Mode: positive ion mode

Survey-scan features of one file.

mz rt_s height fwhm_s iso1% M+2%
488.849 128 4.7e1 5 - -
337.927 128 4.3e1 4 - -
375.924 128 4.2e1 4 - -
311.960 129 1.2e2 5 - -
524.952 129 9.4e1 6 - -
515.906 129 8.2e1 5 - -
542.927 129 7.5e1 5 - -
517.897 129 6.1e1 5 - -
281.899 129 6.1e1 3 - -
408.887 129 5.9e1 5 - -
482.830 129 5.5e1 6 - -
428.906 129 5.1e1 4 - -
296.932 129 4.5e1 5 - -
621.817 129 4.3e1 4 - -
197.929 129 1.6e2 7 - -
388.929 129 1.6e2 6 - -
231.478 129 1.5e2 5 23 -
366.961 129 1.1e2 6 - -
235.005 129 1.0e2 3 - -
301.977 129 8.6e1 5 - -
285.897 129 7.6e1 6 - -
407.895 129 5.9e1 5 - -
544.933 129 5.3e1 5 - -
242.461 129 5.3e1 4 - -
223.492 129 4.8e1 4 - -
215.962 129 4.5e1 4 - -
497.941 129 4.5e1 5 - -
406.887 129 4.3e1 5 - -
581.793 129 4.2e1 4 - -
409.888 129 4.1e1 3 - -
508.974 129 3.9e1 6 - -
481.926 130 1.6e2 4 - -
335.921 130 1.6e2 7 - -
169.967 130 1.5e2 6 - -
142.975 130 1.4e2 2 - -
240.926 130 1.3e2 7 - -
238.959 130 1.2e2 5 - -
143.357 130 1.0e2 3 - -
379.931 130 1.0e2 4 - -
387.928 130 9.8e1 5 - -
423.936 130 9.4e1 6 - -
507.963 130 9.2e1 6 - -
277.954 130 9.1e1 6 - -
170.965 130 8.3e1 5 - -
283.013 130 8.1e1 5 - -
525.940 130 7.8e1 3 41 64
427.925 130 7.4e1 4 - -
282.935 130 7.2e1 4 - -
623.819 130 6.4e1 4 - -
239.962 130 6.2e1 3 - -
518.928 130 6.1e1 4 - -
501.852 130 6.0e1 4 - -
333.925 130 5.8e1 4 - -
627.824 130 5.6e1 4 - -
109.983 130 5.1e1 5 - -
168.968 130 5.0e1 4 - -
405.913 130 4.5e1 5 - -
431.908 130 4.5e1 5 - -
412.892 130 4.3e1 4 - -
483.916 130 4.3e1 3 - -
622.817 130 4.2e1 3 - -
372.904 130 1.5e2 6 - -
376.900 130 1.4e2 6 - -
350.983 130 5.4e1 5 - -
480.820 130 4.3e1 4 - -
476.922 130 4.3e1 3 - -
325.930 130 4.0e1 3 - -
321.047 131 8.7e1 5 - -
254.160 132 8.8e1 5 - -
128.953 132 5.8e1 3 - -
260.920 132 3.9e1 4 - -
139.990 134 7.1e1 3 - -
186.970 135 1.6e2 6 - -
114.959 135 7.5e1 12 - -
149.933 135 5.6e1 8 - -
286.139 136 8.2e1 6 - -
125.966 138 5.6e1 50 - -
382.836 138 4.2e1 3 - -
186.956 139 8.4e1 5 - -
186.980 140 1.2e2 5 - -
180.065 140 1.6e2 4 - -
193.001 141 1.6e2 4 - -
321.092 141 9.5e1 5 - -
194.994 141 6.2e1 5 - -
192.067 141 4.3e1 2 - -
186.003 142 1.0e2 7 - -
305.120 142 7.4e1 3 - -
339.058 142 5.1e1 5 - -
187.998 142 4.7e1 3 - -
178.992 142 4.2e1 17 - -
189.992 142 6.7e1 4 - -
275.110 144 4.5e1 5 - -
291.084 144 4.8e1 3 - -
182.963 145 6.9e1 15 - -
133.976 145 4.6e1 16 - -
380.841 145 4.5e1 19 - -
306.036 145 3.9e1 5 - -
141.959 145 1.6e2 66 - -
128.952 148 6.1e1 29 - -
131.048 149 5.3e1 3 - -
167.090 150 1.5e2 4 - -
196.059 150 9.2e1 3 - -
177.055 151 4.2e1 7 - -
142.991 152 1.6e2 5 - -
206.000 152 3.9e1 3 - -
384.838 153 4.3e1 4 - -
380.837 153 4.3e1 15 - -
382.838 153 4.2e1 7 - -
130.967 154 6.1e1 33 - -
382.172 154 5.2e1 2 - -
186.971 154 1.6e2 11 - -
147.939 154 6.4e1 5 - -
140.952 155 1.0e2 84 - -
117.103 155 4.2e1 3 - -
256.043 155 4.4e1 5 - -
297.084 156 5.7e1 15 - -
114.960 159 7.2e1 36 - -
178.990 161 5.3e1 11 - -
206.044 161 1.2e2 3 - -
154.967 163 8.9e1 157 - -
113.964 163 1.2e2 157 - -
100.961 164 3.9e1 20 - -
147.939 166 7.4e1 10 - -
128.952 166 6.3e1 36 - -
384.839 166 3.9e1 14 - -
319.125 167 9.2e1 3 - -
536.023 167 8.2e1 4 - -
220.084 167 4.3e1 5 - -
192.141 168 1.2e2 2 - -
355.113 168 1.1e2 3 - -
297.080 168 4.3e1 8 - -
142.994 169 5.2e1 5 - -
178.992 169 4.6e1 6 - -
182.963 170 7.0e1 55 - -
191.019 171 1.6e2 4 - -
355.071 171 1.5e2 2 - -
135.101 171 1.3e2 3 - -
177.040 171 1.1e2 2 - -
351.072 171 9.6e1 4 - -
193.017 171 9.0e1 2 - -
399.081 171 4.9e1 2 - -
178.035 171 4.1e1 2 - -
350.067 172 1.5e2 3 - -
191.021 172 1.4e2 4 - -
186.969 172 1.3e2 4 - -
314.178 172 1.1e2 3 - -
303.162 172 4.4e1 4 - -
346.074 172 4.1e1 3 - -
142.989 173 6.5e1 4 - -
147.933 173 6.3e1 8 - -
142.009 174 4.0e1 9 - -
437.021 175 1.1e2 3 - -
284.992 175 6.5e1 3 - -
244.977 175 4.7e1 4 - -
157.976 175 9.6e1 3 - -
159.970 176 6.0e1 4 - -
142.992 176 5.4e1 5 - -
186.970 180 1.3e2 6 - -
137.966 180 5.0e1 4 - -
384.845 180 3.8e1 8 - -
485.121 181 9.8e1 4 - -
627.308 181 3.8e1 5 - -
627.298 182 4.6e1 5 - -
125.963 182 4.2e1 3 - -
475.984 182 9.7e1 4 - -
495.969 182 4.7e1 6 - -
180.051 183 1.4e2 4 - -
481.970 183 1.4e2 4 - -
475.977 183 9.9e1 5 - -
392.147 183 6.9e1 3 - -
132.046 183 4.1e1 4 - -
324.092 183 1.5e2 4 18 -
342.104 183 1.4e2 4 - -
395.015 183 1.4e2 5 - -
162.041 183 1.1e2 4 - -
398.022 183 9.1e1 5 - -
400.020 183 6.0e1 2 - -
516.983 183 4.6e1 4 - -
330.212 184 7.2e1 3 - -
802.124 184 1.2e2 3 - -
493.972 184 8.5e1 6 - -
297.084 184 4.7e1 10 - -
381.068 185 1.5e2 2 - -
191.031 185 6.7e1 3 - -
334.029 185 4.7e1 3 - -
178.990 186 5.5e1 35 - -
155.033 187 4.6e1 3 - -
425.046 188 1.3e2 3 21 -
384.020 188 1.1e2 4 - -
339.984 188 7.3e1 4 - -
154.026 188 7.3e1 3 - -
139.987 188 9.3e1 13 - -
485.148 188 5.8e1 4 - -
189.073 189 1.1e2 3 - -
413.139 189 8.6e1 3 - -
324.106 189 4.8e1 3 - -
386.842 189 3.8e1 5 - -
191.035 189 6.0e1 4 - -
177.056 189 4.5e1 29 - -
185.977 189 4.0e1 3 - -
297.080 190 4.3e1 8 - -
307.167 190 7.0e1 3 - -
382.837 190 4.6e1 9 - -
384.839 190 4.1e1 16 - -
422.140 191 6.2e1 3 - -
145.956 191 1.2e2 9 - -
333.142 192 6.1e1 3 - -
114.959 192 6.5e1 13 - -
149.934 193 5.9e1 52 - -
133.975 194 5.6e1 105 - -
380.840 195 3.8e1 27 - -
339.057 196 6.4e1 3 - -
178.985 197 5.2e1 3 - -
279.136 197 4.5e1 3 - -
114.092 198 5.0e1 4 - -
470.078 199 1.2e2 3 - -
467.072 199 1.2e2 3 - -
554.033 199 8.6e1 3 - -
310.021 199 7.1e1 3 - -
218.121 199 6.2e1 3 - -
379.986 199 5.1e1 3 - -
351.096 199 4.1e1 5 - -
239.047 200 4.5e1 4 - -
508.983 200 1.5e2 5 28 -
502.984 200 1.3e2 4 27 -
422.020 200 1.1e2 4 - -
425.030 200 7.2e1 3 - -
189.050 200 4.5e1 4 - -
367.095 200 3.9e1 4 - -
650.878 200 3.8e1 3 - -
142.991 206 4.4e1 7 - -
387.196 208 4.1e1 4 - -
757.227 210 4.5e1 5 48 -
277.164 211 1.2e2 3 - -
186.969 211 1.4e2 12 - -
141.959 213 1.2e2 82 - -
130.160 213 6.0e1 3 - -
384.840 213 3.9e1 4 - -
142.989 214 5.3e1 16 - -
139.988 214 8.0e1 18 - -
128.953 214 5.9e1 9 - -
380.840 214 4.0e1 15 - -
147.934 215 6.5e1 21 - -
119.959 216 3.8e1 21 - -
114.961 217 6.1e1 20 - -
128.950 217 5.5e1 3 - -
229.153 219 4.9e1 3 - -
422.136 221 1.2e2 3 - -
769.173 221 6.5e1 2 - -
648.073 221 4.3e1 4 - -
651.087 221 1.2e2 3 - -
198.110 221 6.0e1 3 - -
532.057 221 5.2e1 3 - -
649.086 221 4.8e1 3 - -
795.154 221 4.0e1 2 - -
491.998 223 8.5e1 3 - -
507.991 223 5.6e1 3 - -
149.932 223 5.5e1 13 - -
139.988 224 7.3e1 5 - -
479.991 224 6.1e1 3 - -
149.935 224 5.6e1 24 - -
177.054 224 4.7e1 14 - -
111.018 225 1.2e2 3 - -
147.938 225 7.4e1 9 - -
139.985 225 7.0e1 4 - -
114.959 225 6.2e1 5 - -
423.120 225 5.6e1 3 - -
112.016 225 4.7e1 5 - -
178.992 225 4.3e1 5 - -
157.006 226 1.2e2 3 - -
207.065 226 8.6e1 3 - -
125.965 226 6.8e1 70 - -
178.990 226 5.0e1 30 - -
186.970 226 1.3e2 7 - -
140.994 227 1.1e2 25 - -
308.110 228 1.6e2 3 - -
487.186 228 4.6e1 3 - -
758.165 229 5.4e1 2 - -
484.141 229 4.4e1 2 - -
233.082 229 9.9e1 3 - -
334.020 229 8.1e1 3 - -
431.108 231 1.2e2 4 - -
336.007 231 9.9e1 3 - -
398.111 231 9.3e1 4 - -
381.111 231 7.2e1 4 - -
532.002 231 4.5e1 4 - -
382.096 232 1.3e2 3 - -
558.192 232 1.1e2 3 - -
219.059 232 8.0e1 3 - -
383.109 232 6.9e1 3 - -
533.988 232 6.6e1 4 - -
540.992 232 6.2e1 4 - -
712.077 232 6.0e1 2 - -
186.080 232 5.5e1 4 - -
185.070 232 5.1e1 3 - -
540.180 232 4.0e1 2 - -
269.060 232 8.8e1 4 - -
415.115 232 6.4e1 4 - -
297.080 232 4.7e1 17 - -
177.067 234 9.6e1 3 - -
291.171 236 6.5e1 3 - -
370.084 236 4.3e1 2 - -
409.181 237 1.3e2 2 - -
176.969 237 8.2e1 2 - -
443.119 237 5.7e1 2 - -
236.990 237 5.6e1 3 - -
441.116 237 5.1e1 2 - -
491.121 237 4.6e1 3 - -
147.934 237 6.4e1 6 - -
177.056 238 4.3e1 7 - -
178.991 239 5.0e1 8 - -
130.967 239 5.5e1 16 - -
149.933 241 5.8e1 36 - -
182.963 242 7.1e1 21 - -
140.995 243 9.1e1 6 - -
112.015 243 6.2e1 6 - -
757.221 243 6.3e1 4 59 -
140.952 244 9.2e1 43 - -
137.964 244 6.8e1 87 - -
128.952 244 6.3e1 41 - -
114.960 245 5.6e1 18 - -
177.056 246 5.0e1 6 - -
170.036 246 4.1e1 4 - -
337.078 246 1.4e2 3 - -
303.140 246 1.4e2 3 - -
169.038 246 8.4e1 3 - -
200.091 246 6.6e1 3 - -
319.113 246 6.3e1 2 - -
334.071 246 6.1e1 3 - -
175.025 246 4.4e1 3 - -
156.989 247 5.7e1 3 - -
663.142 247 1.4e2 3 - -
665.137 247 5.5e1 3 - -
426.017 248 6.8e1 3 - -
161.027 248 5.3e1 3 - -
709.049 248 1.6e2 3 - -
382.020 248 1.4e2 3 - -
211.060 248 1.3e2 2 - -
325.052 248 1.1e2 3 - -
233.971 248 9.5e1 3 - -
326.061 248 8.2e1 4 - -
426.008 248 7.3e1 4 - -
422.005 248 6.4e1 2 - -
421.008 248 6.4e1 2 - -
297.080 248 4.9e1 4 - -
423.004 248 4.6e1 4 - -
164.021 249 9.0e1 3 - -
105.036 249 5.0e1 3 - -
182.963 251 5.6e1 5 - -
598.165 252 5.4e1 3 - -
384.987 252 5.1e1 2 - -
706.122 252 5.0e1 5 - -
617.144 252 4.6e1 3 - -
231.050 253 1.6e2 3 14 -
127.040 253 1.5e2 3 - -
705.128 253 1.4e2 3 - -
1023.314 253 8.7e1 3 - -
704.171 253 8.2e1 2 - -
361.085 253 7.8e1 4 - -
417.067 253 7.7e1 3 - -
190.027 253 6.8e1 3 - -
210.539 253 5.6e1 3 - -
627.111 253 5.4e1 3 - -
109.028 253 5.2e1 3 - -
262.970 253 5.2e1 4 - -
697.099 253 4.3e1 4 - -
340.156 253 1.5e2 4 - -
345.113 253 1.4e2 4 - -
418.056 253 1.1e2 4 - -
377.050 253 9.3e1 4 - -
304.979 253 8.8e1 4 - -
376.042 253 7.9e1 4 - -
322.990 253 7.8e1 5 - -
413.076 253 7.5e1 3 - -
483.066 253 7.2e1 4 - -
694.178 253 5.2e1 3 - -
382.041 253 4.3e1 4 - -
414.078 253 4.3e1 2 - -
140.992 256 1.0e2 14 - -
177.053 256 4.1e1 9 - -
182.962 257 6.3e1 37 - -
142.990 257 5.0e1 28 - -
444.293 257 4.6e1 3 - -
741.223 259 8.5e1 4 - -
207.136 259 4.5e1 4 - -
139.987 260 7.4e1 53 - -
186.969 261 1.3e2 8 - -
100.960 261 3.9e1 12 - -
138.979 261 1.2e2 157 - -
177.054 261 5.4e1 8 - -
145.954 262 1.2e2 45 - -
219.098 262 3.9e1 3 - -
114.958 263 5.5e1 28 - -
333.086 264 6.7e1 3 - -
233.090 265 1.6e2 3 - -
223.106 265 1.2e2 3 - -
382.841 265 5.6e1 5 - -
178.083 265 4.9e1 4 - -
201.064 265 3.9e1 3 - -
399.024 265 4.7e1 4 - -
